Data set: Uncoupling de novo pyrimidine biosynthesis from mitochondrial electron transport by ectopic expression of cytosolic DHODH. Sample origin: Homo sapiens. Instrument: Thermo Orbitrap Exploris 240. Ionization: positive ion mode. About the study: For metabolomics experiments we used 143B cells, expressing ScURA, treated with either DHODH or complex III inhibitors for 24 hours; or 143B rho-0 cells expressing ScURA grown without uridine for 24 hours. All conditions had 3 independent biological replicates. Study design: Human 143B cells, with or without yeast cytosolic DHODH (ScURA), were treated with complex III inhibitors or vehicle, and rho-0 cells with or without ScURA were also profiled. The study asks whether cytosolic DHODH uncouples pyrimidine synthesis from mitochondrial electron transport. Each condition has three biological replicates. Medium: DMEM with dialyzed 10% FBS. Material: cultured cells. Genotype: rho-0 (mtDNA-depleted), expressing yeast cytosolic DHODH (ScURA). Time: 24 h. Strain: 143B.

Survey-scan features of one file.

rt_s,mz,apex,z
872,252.025,7.2e4,-
873,760.794,9.5e5,1
873,643.839,7.7e5,1
873,696.821,7.7e5,-
873,234.077,7.6e5,-
873,780.803,7.4e5,-
873,769.812,7.4e5,1
873,342.886,7.2e5,-
873,698.768,6.6e5,-
873,665.821,6.1e5,-
873,804.758,5.6e5,-
873,623.829,5.3e5,-
873,464.857,4.1e5,-
873,212.033,3.9e5,-
873,128.949,3.6e5,-
873,561.829,3.4e5,-
873,645.811,3.1e5,-
873,667.793,2.9e5,-
873,442.901,2.8e5,-
873,234.908,2.7e5,-
873,625.789,2.5e5,-
873,862.813,2.5e5,-
873,709.785,2.4e5,-
873,813.777,2.1e5,-
873,572.807,2.0e5,-
873,129.139,1.9e5,-
873,875.777,1.8e5,-
873,747.831,1.7e5,-
873,102.974,1.7e5,-
873,186.957,1.5e5,-
873,477.847,1.4e5,-
873,762.766,1.4e5,-
873,717.331,1.3e5,-
873,843.305,1.2e5,2
873,700.798,1.1e5,-
873,255.232,1.0e5,-
873,226.905,9.8e4,-
873,508.834,9.4e4,-
873,91.422,7.3e4,-
873,548.851,6.6e4,-
874,884.795,1.0e6,1
874,811.803,8.3e5,1
874,782.776,7.6e5,-
874,707.812,6.9e5,1
874,234.910,6.9e5,-
874,853.795,6.7e5,-
874,674.839,6.1e5,-
874,791.794,5.5e5,-
874,601.848,5.2e5,-
874,764.740,5.0e5,-
874,539.847,5.0e5,-
874,718.803,4.3e5,-
874,864.786,4.1e5,-
874,128.958,3.8e5,-
874,895.786,3.7e5,-
874,802.786,3.0e5,-
874,68.728,2.8e5,-
874,729.794,2.8e5,-
874,340.868,2.7e5,-
874,526.832,2.5e5,-
874,771.785,2.4e5,-
874,739.314,2.4e5,2
874,590.857,2.3e5,-
874,705.839,2.2e5,-
874,340.871,2.1e5,-
874,432.864,2.1e5,-
874,655.332,2.1e5,-
874,292.921,2.1e5,-
874,528.856,1.9e5,-
874,504.850,1.7e5,-
874,432.838,1.7e5,-
874,622.811,1.6e5,-
874,740.785,1.6e5,-
874,801.314,1.6e5,-
874,624.331,1.5e5,-
874,675.341,1.5e5,-
874,866.733,1.4e5,-
874,644.340,1.4e5,2
874,203.223,1.3e5,-
874,865.287,1.2e5,-
874,68.312,1.1e5,-
874,793.767,1.1e5,-
874,399.889,9.1e4,-
874,128.942,7.7e4,-
874,79.725,7.3e4,-
875,778.831,7.0e5,1
875,64.016,6.5e5,-
875,842.804,4.9e5,1
875,212.936,4.6e5,-
875,106.972,4.3e5,-
875,826.740,4.0e5,-
875,844.777,3.1e5,-
875,697.323,2.8e5,-
875,317.916,2.8e5,-
875,217.104,2.7e5,-
875,656.802,2.7e5,-
875,61.424,2.5e5,-
875,728.323,2.5e5,2
875,663.848,2.4e5,-
875,63.428,2.3e5,-
875,497.856,2.2e5,-
875,770.314,2.2e5,-
875,789.821,2.1e5,-
875,866.758,2.0e5,-
875,823.296,1.9e5,-
875,60.985,1.8e5,-
875,70.317,1.7e5,-
875,678.771,1.7e5,-
875,751.776,1.6e5,-
875,781.305,1.6e5,-
875,532.833,1.6e5,-
875,635.322,1.5e5,-
875,666.322,1.5e5,-
875,759.323,1.4e5,2
875,792.296,1.2e5,-
875,175.096,1.2e5,-
875,750.305,1.2e5,-
875,593.332,1.2e5,-
875,79.648,1.2e5,-
875,289.126,1.1e5,-
875,689.775,1.1e5,-
875,142.967,1.1e5,-
875,209.973,1.0e5,-
875,68.727,1.0e5,-
875,241.216,8.8e4,-
875,70.755,8.1e4,-
875,65.867,8.0e4,-
875,82.090,7.2e4,-
875,88.979,7.2e4,-
875,398.841,6.9e4,-
875,685.830,9.0e5,1
875,720.776,8.8e5,-
875,758.821,6.7e5,-
875,612.839,5.7e5,1
875,274.902,5.1e5,-
875,687.803,4.3e5,-
875,274.920,4.2e5,-
875,541.820,3.9e5,-
875,605.793,3.6e5,-
875,519.838,2.7e5,-
875,466.856,2.6e5,-
875,677.815,2.5e5,1
875,316.188,2.4e5,-
875,711.758,2.2e5,-
875,831.813,1.7e5,-
875,201.073,1.7e5,-
875,72.759,1.6e5,-
875,65.870,1.5e5,-
875,251.944,1.4e5,-
875,886.768,1.4e5,-
875,594.804,1.3e5,-
875,571.349,1.3e5,-
875,85.221,1.3e5,-
875,602.349,1.2e5,-
875,75.201,1.2e5,-
875,494.839,1.1e5,-
875,112.112,9.5e4,-
875,662.830,9.5e4,-
875,885.296,8.1e4,-
875,85.220,8.1e4,-
876,354.895,1.0e6,-
876,749.803,5.2e5,-
876,581.838,4.9e5,-
876,742.758,4.3e5,-
876,173.078,4.1e5,-
876,603.820,3.3e5,-
876,531.832,2.3e5,-
876,466.843,2.1e5,-
876,731.753,2.0e5,-
876,812.305,1.9e5,-
876,435.855,1.7e5,-
876,817.721,1.6e5,-
876,613.340,1.6e5,-
876,499.829,1.6e5,-
876,572.820,1.5e5,-
876,245.100,1.4e5,-
876,254.933,1.4e5,-
876,360.897,1.3e5,-
876,621.857,1.2e5,-
876,357.909,1.1e5,-
876,305.157,8.4e4,-
876,696.852,8.1e4,-
876,174.128,7.2e4,-
876,719.805,7.1e4,-
876,73.197,7.0e4,-
876,84.964,6.4e4,-
877,234.924,6.0e5,-
877,358.919,4.0e5,-
877,404.887,2.8e5,-
877,168.950,2.7e5,-
877,226.926,2.2e5,-
877,699.797,2.1e5,-
877,637.797,2.1e5,-
877,253.932,1.9e5,-
877,282.910,1.7e5,-
877,870.704,1.6e5,-
877,476.828,1.1e5,-
877,128.960,1.1e5,-
877,592.788,9.1e4,-
877,210.943,8.8e4,-
